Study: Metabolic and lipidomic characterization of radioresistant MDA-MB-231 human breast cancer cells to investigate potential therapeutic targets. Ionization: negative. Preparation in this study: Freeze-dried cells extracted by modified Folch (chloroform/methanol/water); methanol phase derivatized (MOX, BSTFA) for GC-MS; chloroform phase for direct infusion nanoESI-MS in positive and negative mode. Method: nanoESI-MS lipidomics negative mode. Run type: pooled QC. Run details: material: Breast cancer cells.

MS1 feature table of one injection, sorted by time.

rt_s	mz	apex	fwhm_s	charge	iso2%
47	511.1	5.9e3	3	-	-
47	806.0	3.6e3	4	-	-
47	808.7	5.6e3	12	-	-
47	560.5	5.3e3	1	-	-
47	609.6	4.4e3	2	-	-
47	606.1	3.4e3	8	-	-
47	1042.2	3.3e3	21	1	-
47	576.1	5.3e3	10	-	-
47	806.6	4.5e3	12	-	-
47	534.1	4.3e3	7	-	-
47	540.0	3.6e3	9	-	-
47	833.1	3.4e3	8	-	-
47	610.3	7.1e3	2	-	-
47	581.9	4.5e3	3	-	-
47	775.6	3.9e3	13	-	-
47	776.5	3.6e3	7	-	-
47	636.4	3.1e3	10	-	-
47	865.5	3.1e3	7	1	-
47	595.4	5.4e3	2	-	-
47	552.2	4.7e3	3	-	-
47	836.5	4.5e3	4	1	-
47	750.7	3.7e3	4	-	-
47	1087.7	3.6e3	1	-	-
47	641.0	3.5e3	6	-	-
47	568.9	2.8e3	6	-	-
48	596.2	7.1e3	7	-	-
48	608.1	7.0e3	6	-	-
48	607.6	4.5e3	4	-	-
48	834.7	4.5e3	3	-	-
48	818.2	4.4e3	2	-	-
48	1088.3	4.1e3	3	-	-
48	558.6	6.9e3	9	-	-
48	594.9	6.3e3	4	-	-
48	590.0	5.1e3	5	-	-
48	580.1	4.2e3	12	-	-
48	790.7	3.8e3	3	-	-
48	1068.8	3.1e3	1	-	-
48	887.7	6.0e3	2	-	-
48	835.6	4.8e3	7	-	-
48	632.3	3.8e3	13	-	-
48	591.6	3.4e3	2	-	-
48	638.0	2.8e3	4	-	-
48	634.4	2.8e3	5	-	-
48	557.4	4.6e3	4	-	-
48	600.3	4.0e3	7	-	-
48	596.7	3.9e3	2	-	-
48	721.7	3.7e3	4	-	-
48	775.3	3.1e3	3	-	-
48	883.7	3.9e3	2	-	-
48	862.9	3.6e3	1	-	-
48	623.0	3.3e3	8	-	-
48	510.4	2.9e3	4	-	-
48	718.6	5.6e3	3	1	-
48	614.0	5.2e3	9	-	-
48	630.9	3.9e3	14	-	-
48	887.6	6.7e3	2	1	-
48	761.3	6.5e3	3	1	-
48	758.0	5.5e3	8	-	-
48	835.3	4.3e3	1	-	-
48	1066.7	3.7e3	7	-	-
48	864.7	3.4e3	3	1	-
48	873.6	2.9e3	3	-	-
48	1086.7	2.9e3	4	-	-
48	764.5	2.8e3	11	-	-
48	862.5	2.8e3	5	-	-
48	534.4	6.1e3	3	-	-
48	1066.4	4.5e3	8	-	-
48	532.9	4.3e3	2	-	-
48	1040.6	4.2e3	10	-	-
48	622.3	3.1e3	9	-	-
48	749.6	3.0e3	6	-	-
49	761.0	6.8e3	10	1	-
49	560.1	5.4e3	11	-	-
49	576.4	3.8e3	3	-	-
49	889.6	3.5e3	5	-	-
49	591.4	3.5e3	4	-	-
49	1063.7	3.4e3	8	-	-
49	1063.0	3.1e3	13	-	-
49	610.1	7.3e3	10	-	-
49	578.1	7.0e3	6	-	-
49	758.3	5.7e3	5	-	-
49	612.0	5.2e3	3	-	-
49	814.5	3.0e3	2	-	-
49	816.5	2.9e3	8	1	-
49	818.4	6.8e3	6	1	-
49	617.3	4.4e3	1	-	-
49	511.4	3.9e3	1	-	-
49	577.2	3.7e3	8	-	-
49	1065.8	3.6e3	6	-	-
49	548.9	3.2e3	3	-	-
49	1037.9	2.8e3	4	-	-
49	556.7	4.8e3	5	-	-
49	540.2	3.9e3	3	-	-
49	633.4	3.5e3	8	-	-
49	1043.6	3.0e3	8	1	-
49	716.6	2.8e3	6	-	-
49	568.1	6.7e3	4	-	-
49	810.3	5.2e3	9	-	-
49	576.0	4.7e3	10	-	-
49	606.4	4.7e3	13	-	-
